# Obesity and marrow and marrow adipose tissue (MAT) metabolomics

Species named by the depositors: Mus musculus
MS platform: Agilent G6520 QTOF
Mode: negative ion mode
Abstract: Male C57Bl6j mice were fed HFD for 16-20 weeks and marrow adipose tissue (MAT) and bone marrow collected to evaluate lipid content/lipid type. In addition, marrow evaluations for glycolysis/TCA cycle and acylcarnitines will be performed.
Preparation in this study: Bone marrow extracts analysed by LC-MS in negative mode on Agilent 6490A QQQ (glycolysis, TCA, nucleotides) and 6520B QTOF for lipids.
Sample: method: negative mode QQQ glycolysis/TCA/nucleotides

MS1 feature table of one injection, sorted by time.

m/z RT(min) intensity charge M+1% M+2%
415.181 27.18 8.0e2 - - -
360.146 27.18 7.8e2 - - -
485.271 27.20 1.4e3 - - -
699.360 27.20 1.3e3 - - -
665.336 27.20 1.2e3 - - -
581.360 27.20 1.1e3 - - -
401.203 27.20 8.1e2 - - -
276.052 27.22 1.2e3 - - -
546.318 27.22 1.2e3 - - -
673.348 27.23 1.9e3 - - -
299.822 27.23 1.1e3 - - -
465.265 27.23 8.4e2 - - -
418.233 27.25 1.4e3 - - -
219.847 27.27 1.3e3 - - -
235.923 27.27 8.4e2 - - -
639.321 27.28 8.5e2 - - -
464.272 27.30 1.3e3 - - -
275.220 27.30 9.5e2 - - -
253.219 27.31 1.3e3 - - -
459.303 27.31 1.0e3 - - -
666.342 27.31 8.5e2 - - -
445.255 27.35 1.2e3 - - -
174.059 27.35 1.2e3 - - -
164.837 27.35 1.0e3 - - -
506.299 27.35 1.0e3 - - -
431.281 27.35 8.5e2 - - -
591.336 27.36 1.1e3 - - -
304.064 27.36 1.0e3 - - -
299.824 27.36 9.5e2 - - -
259.818 27.36 9.2e2 - - -
221.844 27.36 8.6e2 - - -
337.206 27.36 8.2e2 - - -
420.237 27.36 7.7e2 - - -
390.256 27.38 1.5e3 1 33 -
511.287 27.38 9.4e2 - - -
276.055 27.38 8.3e2 - - -
257.821 27.40 1.8e3 - - -
180.991 27.40 1.6e3 - - -
293.895 27.40 1.5e3 - - -
281.251 27.40 1.4e3 - - -
269.249 27.41 1.2e3 - - -
532.311 27.41 1.2e3 - - -
699.369 27.41 1.1e3 1 58 -
516.284 27.41 9.9e2 - - -
500.272 27.41 9.0e2 - - -
533.313 27.41 8.6e2 - - -
643.361 27.41 8.0e2 - - -
297.825 27.43 1.5e3 - - -
233.062 27.43 1.0e3 - - -
622.330 27.45 1.3e3 - - -
527.277 27.45 9.8e2 - - -
419.012 27.45 9.7e2 - - -
447.271 27.46 1.5e3 - - -
623.324 27.46 1.4e3 1 44 -
212.931 27.46 1.2e3 - - -
460.234 27.46 1.1e3 - - -
209.066 27.46 1.0e3 - - -
321.209 27.46 8.7e2 - - -
637.341 27.48 1.7e3 - - -
419.216 27.48 1.2e3 - - -
317.095 27.48 1.1e3 - - -
664.340 27.48 1.1e3 - - -
284.270 27.50 1.9e3 - - -
339.201 27.50 1.4e3 - - -
459.314 27.50 1.0e3 - - -
208.071 27.50 9.6e2 - - -
291.100 27.50 8.1e2 - - -
464.269 27.51 1.2e3 - - -
516.290 27.51 9.9e2 - - -
543.293 27.51 8.5e2 - - -
404.993 27.51 8.4e2 - - -
255.824 27.53 1.9e3 - - -
289.096 27.53 9.0e2 - - -
592.327 27.53 8.7e2 - - -
403.186 27.53 7.8e2 - - -
401.203 27.53 7.7e2 - - -
331.104 27.55 1.6e3 - - -
546.314 27.55 9.5e2 - - -
119.019 27.56 1.4e3 - - -
194.912 27.56 1.2e3 - - -
250.983 27.56 1.1e3 - - -
360.140 27.56 8.6e2 - - -
445.239 27.58 1.2e3 - - -
446.240 27.60 1.5e3 - - -
459.306 27.60 1.1e3 - - -
514.289 27.60 1.0e3 - - -
531.303 27.61 1.7e3 - - -
532.311 27.61 9.8e2 - - -
408.281 27.61 9.3e2 - - -
418.235 27.63 1.4e3 - - -
500.265 27.63 1.0e3 - - -
253.219 27.63 9.5e2 - - -
532.316 27.65 1.2e3 - - -
208.073 27.65 1.0e3 - - -
390.132 27.65 9.5e2 - - -
638.332 27.65 9.3e2 - - -
317.102 27.65 8.8e2 - - -
371.874 27.65 8.4e2 - - -
753.391 27.65 8.4e2 - - -
195.033 27.65 7.8e2 - - -
402.999 27.66 1.7e3 - - -
423.096 27.66 8.2e2 - - -
174.061 27.66 8.0e2 - - -
675.351 27.66 7.7e2 - - -
346.096 27.68 9.1e2 - - -
380.910 27.68 7.7e2 - - -
490.285 27.70 1.7e3 - - -
235.924 27.70 9.3e2 - - -
250.980 27.71 1.3e3 - - -
119.022 27.71 1.3e3 - - -
331.925 27.71 8.5e2 - - -
253.020 27.73 1.4e3 - - -
545.296 27.73 1.1e3 - - -
270.907 27.73 1.1e3 - - -
636.364 27.75 1.1e3 - - -
530.317 27.76 1.9e3 - - -
753.380 27.78 8.4e2 - - -
445.247 27.80 1.1e3 - - -
331.101 27.81 1.4e3 - - -
474.261 27.81 1.1e3 - - -
471.263 27.81 1.1e3 - - -
397.871 27.81 7.7e2 - - -
474.254 27.83 1.2e3 - - -
636.357 27.83 7.9e2 - - -
340.042 27.83 7.7e2 - - -
530.322 27.85 1.8e3 - - -
250.983 27.85 1.5e3 - - -
341.035 27.85 1.4e3 - - -
579.335 27.85 9.2e2 - - -
517.284 27.86 2.1e3 - - -
445.242 27.86 1.1e3 - - -
198.956 27.88 1.8e3 - - -
532.316 27.90 1.2e3 - - -
543.293 27.90 8.1e2 - - -
475.289 27.91 9.8e2 - - -
331.923 27.91 9.4e2 - - -
528.288 27.91 8.6e2 - - -
485.265 27.91 8.3e2 - - -
432.263 27.91 8.0e2 - - -
317.093 27.93 1.0e3 - - -
475.274 27.93 9.9e2 - - -
458.227 27.93 9.4e2 - - -
294.892 27.94 1.4e3 - - -
293.177 27.94 1.1e3 - - -
518.292 27.94 9.3e2 - - -
500.262 27.94 7.9e2 - - -
663.356 27.96 1.4e3 - - -
419.220 27.96 1.2e3 - - -
309.108 27.96 1.2e3 - - -
415.185 27.96 8.2e2 - - -
289.914 27.98 1.7e3 - - -
365.891 27.98 1.4e3 - - -
459.308 27.98 8.6e2 - - -
368.887 27.98 7.9e2 - - -
486.256 28.01 1.8e3 - - -
531.298 28.01 1.3e3 - - -
617.349 28.01 8.2e2 - - -
317.098 28.03 1.0e3 - - -
475.279 28.03 9.5e2 - - -
447.264 28.03 9.4e2 - - -
318.076 28.03 8.0e2 - - -
665.337 28.04 1.1e3 - - -
404.998 28.04 8.6e2 - - -
516.283 28.06 1.2e3 - - -
519.281 28.06 9.1e2 - - -
248.046 28.08 1.3e3 - - -
309.103 28.08 1.1e3 - - -
499.285 28.09 1.2e3 - - -
293.180 28.09 1.1e3 - - -
543.299 28.09 8.8e2 - - -
471.256 28.09 8.1e2 - - -
372.139 28.09 7.8e2 - - -
275.107 28.11 9.6e2 - - -
415.185 28.11 8.8e2 - - -
530.318 28.13 1.6e3 - - -
474.256 28.13 1.1e3 - - -
177.042 28.13 9.9e2 - - -
420.231 28.13 8.7e2 - - -
431.188 28.13 8.0e2 - - -
367.063 28.13 7.7e2 - - -
505.281 28.14 1.6e3 - - -
209.065 28.14 1.1e3 - - -
326.024 28.16 1.6e3 - - -
276.051 28.16 1.6e3 - - -
464.276 28.16 9.0e2 - - -
265.149 28.18 1.5e3 - - -
389.122 28.18 1.5e3 - - -
418.230 28.18 1.2e3 - - -
348.880 28.18 1.1e3 - - -
297.032 28.18 9.0e2 - - -
636.350 28.18 8.0e2 - - -
477.269 28.18 7.9e2 - - -
317.093 28.19 1.4e3 - - -
491.272 28.19 1.3e3 - - -
281.252 28.19 9.0e2 - - -
331.105 28.21 1.7e3 - - -
430.978 28.21 1.6e3 - - -
638.334 28.21 7.8e2 - - -
367.068 28.23 9.3e2 - - -
275.110 28.23 9.0e2 - - -
211.933 28.24 1.6e3 - - -
514.292 28.24 9.6e2 - - -
605.345 28.24 8.5e2 - - -
272.890 28.24 8.1e2 - - -
316.065 28.28 1.8e3 - - -
490.279 28.28 1.3e3 - - -
260.922 28.28 1.1e3 - - -
472.256 28.29 1.3e3 - - -
546.313 28.29 9.2e2 - - -
289.102 28.29 8.0e2 - - -
193.056 28.31 7.9e2 - - -
419.214 28.33 1.1e3 - - -
423.094 28.33 7.9e2 - - -
462.272 28.34 1.9e3 - - -
445.242 28.34 1.1e3 - - -
390.129 28.34 9.9e2 - - -
475.288 28.34 9.0e2 - - -
401.201 28.34 7.9e2 - - -
331.104 28.36 1.7e3 - - -
253.015 28.36 1.2e3 - - -
637.346 28.36 1.1e3 - - -
763.344 28.36 8.3e2 - - -
459.311 28.36 8.1e2 - - -
388.135 28.38 1.8e3 - - -
502.261 28.38 1.5e3 - - -
490.287 28.38 1.3e3 - - -
516.279 28.38 9.8e2 - - -
471.266 28.38 9.6e2 - - -
494.973 28.38 8.2e2 - - -
272.886 28.38 8.1e2 - - -
515.286 28.39 2.0e3 - - -
527.282 28.39 1.2e3 - - -
209.067 28.39 9.5e2 - - -
474.251 28.41 9.8e2 - - -
119.020 28.43 1.4e3 - - -
432.264 28.44 9.9e2 - - -
530.313 28.46 1.4e3 - - -
276.934 28.48 1.5e3 - - -
673.344 28.48 1.2e3 - - -
516.288 28.48 1.1e3 - - -
297.031 28.48 9.8e2 - - -
460.235 28.48 8.9e2 - - -
250.046 28.48 7.9e2 - - -
338.900 28.49 1.4e3 - - -
591.332 28.49 7.9e2 - - -
304.065 28.51 1.3e3 - - -
248.046 28.53 1.7e3 - - -
389.124 28.53 1.5e3 - - -
331.922 28.53 9.5e2 - - -
473.270 28.54 1.5e3 - - -
729.362 28.54 1.1e3 1 46 -
272.890 28.54 9.2e2 - - -
238.981 28.54 7.8e2 - - -
636.359 28.56 8.9e2 - - -
474.845 28.56 7.9e2 - - -
462.274 28.57 1.5e3 - - -
253.018 28.57 1.4e3 - - -
199.806 28.57 1.3e3 - - -
297.155 28.57 1.1e3 - - -
514.291 28.57 7.8e2 - - -
326.024 28.59 1.5e3 - - -
119.022 28.59 1.2e3 - - -
474.254 28.59 1.0e3 - - -
404.997 28.59 7.7e2 - - -
490.282 28.61 1.4e3 - - -
346.095 28.61 1.0e3 - - -
380.908 28.61 8.3e2 - - -
528.282 28.61 7.8e2 - - -
473.271 28.62 1.3e3 - - -
394.979 28.62 1.2e3 - - -
155.948 28.62 1.2e3 - - -
485.273 28.62 1.0e3 - - -
419.211 28.64 1.2e3 - - -
275.108 28.64 7.7e2 - - -
194.909 28.66 2.0e3 - - -
446.242 28.66 1.5e3 - - -
241.219 28.66 8.3e2 - - -
471.261 28.67 1.0e3 - - -
464.274 28.67 7.7e2 - - -
431.181 28.69 9.4e2 - - -
235.922 28.69 9.2e2 - - -
347.091 28.71 2.0e3 - - -
419.220 28.71 1.1e3 - - -
699.358 28.71 1.1e3 - - -
490.284 28.72 1.4e3 - - -
297.033 28.72 9.5e2 - - -
475.283 28.72 9.0e2 - - -
263.061 28.72 8.9e2 - - -
276.052 28.74 1.5e3 - - -
136.935 28.74 1.0e3 - - -
270.913 28.74 9.4e2 - - -
500.267 28.74 9.4e2 - - -
532.310 28.74 8.6e2 - - -
329.096 28.76 1.5e3 - - -
253.019 28.76 1.2e3 - - -
403.190 28.76 8.1e2 - - -
177.044 28.77 8.9e2 - - -
543.294 28.77 8.9e2 - - -
504.288 28.79 1.3e3 - - -
214.916 28.79 9.0e2 - - -
530.312 28.81 1.5e3 - - -
514.290 28.81 9.2e2 - - -
367.889 28.81 8.9e2 - - -
418.235 28.81 8.6e2 - - -
317.096 28.82 1.1e3 - - -
499.277 28.82 1.1e3 - - -
309.104 28.84 1.3e3 1 23 -
673.356 28.84 1.0e3 - - -
195.036 28.84 8.5e2 - - -
348.884 28.84 7.7e2 - - -
257.821 28.86 1.7e3 - - -
297.028 28.86 8.1e2 - - -
281.252 28.86 8.0e2 - - -
415.180 28.87 9.1e2 - - -
299.822 28.91 8.6e2 - - -
313.911 28.92 1.6e3 - - -
329.095 28.92 1.5e3 - - -
445.246 28.92 8.3e2 - - -
486.261 28.94 1.4e3 - - -
297.825 28.94 1.1e3 - - -
331.923 28.94 9.4e2 - - -
474.260 28.94 9.0e2 - - -
330.088 28.94 8.5e2 - - -
281.249 28.94 8.1e2 - - -
241.218 28.94 7.9e2 - - -
235.925 28.94 7.8e2 - - -
419.215 28.96 9.4e2 - - -
699.366 28.97 7.8e2 - - -
527.281 28.99 9.6e2 - - -
219.847 29.01 9.9e2 - - -
490.279 29.01 9.9e2 - - -
132.871 29.01 8.0e2 - - -
529.290 29.02 1.5e3 - - -
637.343 29.02 1.0e3 - - -
447.265 29.02 7.9e2 - - -
500.266 29.02 7.7e2 - - -
473.267 29.04 1.1e3 - - -
460.242 29.04 9.8e2 - - -
665.331 29.04 9.3e2 - - -
664.338 29.04 9.1e2 - - -
195.033 29.04 7.7e2 - - -
458.226 29.06 8.0e2 - - -
407.282 29.07 1.4e3 1 32 -
288.069 29.07 1.3e3 - - -
233.061 29.07 1.0e3 - - -
317.096 29.07 9.9e2 - - -
263.058 29.07 9.4e2 - - -
418.237 29.09 9.4e2 - - -
516.281 29.09 9.1e2 - - -
491.278 29.12 9.8e2 - - -
297.153 29.12 8.6e2 - - -
390.131 29.12 8.4e2 - - -
235.926 29.14 7.9e2 - - -
276.052 29.19 1.3e3 - - -
729.358 29.19 9.9e2 1 44 -
531.296 29.21 1.1e3 - - -
460.233 29.22 9.0e2 - - -
372.135 29.22 8.7e2 - - -
297.157 29.22 8.1e2 - - -
291.103 29.22 7.7e2 - - -
250.982 29.24 1.6e3 - - -
346.092 29.24 8.6e2 - - -
543.286 29.24 7.7e2 - - -
253.020 29.25 1.5e3 - - -
276.933 29.25 1.2e3 - - -
394.978 29.25 1.2e3 - - -
272.887 29.25 1.0e3 - - -
637.345 29.25 8.8e2 - - -
447.264 29.27 8.1e2 - - -
422.235 29.27 7.7e2 - - -
347.090 29.29 1.7e3 - - -
502.259 29.29 1.3e3 - - -
499.279 29.29 9.0e2 - - -
389.124 29.30 1.4e3 - - -
485.265 29.30 9.2e2 - - -
511.279 29.32 7.7e2 - - -
288.069 29.34 1.2e3 - - -
293.180 29.34 1.1e3 - - -
505.278 29.34 1.1e3 - - -
297.030 29.34 8.9e2 - - -
346.098 29.35 8.5e2 - - -
281.252 29.35 7.9e2 - - -
241.218 29.37 9.8e2 - - -
164.837 29.37 8.5e2 - - -
270.900 29.39 9.8e2 - - -
474.254 29.39 8.3e2 - - -
444.974 29.40 1.4e3 - - -
235.923 29.40 9.5e2 - - -
290.909 29.42 1.9e3 - - -
356.997 29.42 1.1e3 - - -
275.109 29.42 8.8e2 - - -
431.181 29.42 7.9e2 - - -
212.932 29.44 1.3e3 - - -
352.861 29.44 7.7e2 - - -
380.907 29.45 8.5e2 - - -
473.269 29.47 1.1e3 - - -
331.104 29.49 1.6e3 - - -
249.978 29.49 1.1e3 - - -
291.100 29.49 9.4e2 - - -
458.222 29.49 9.0e2 - - -
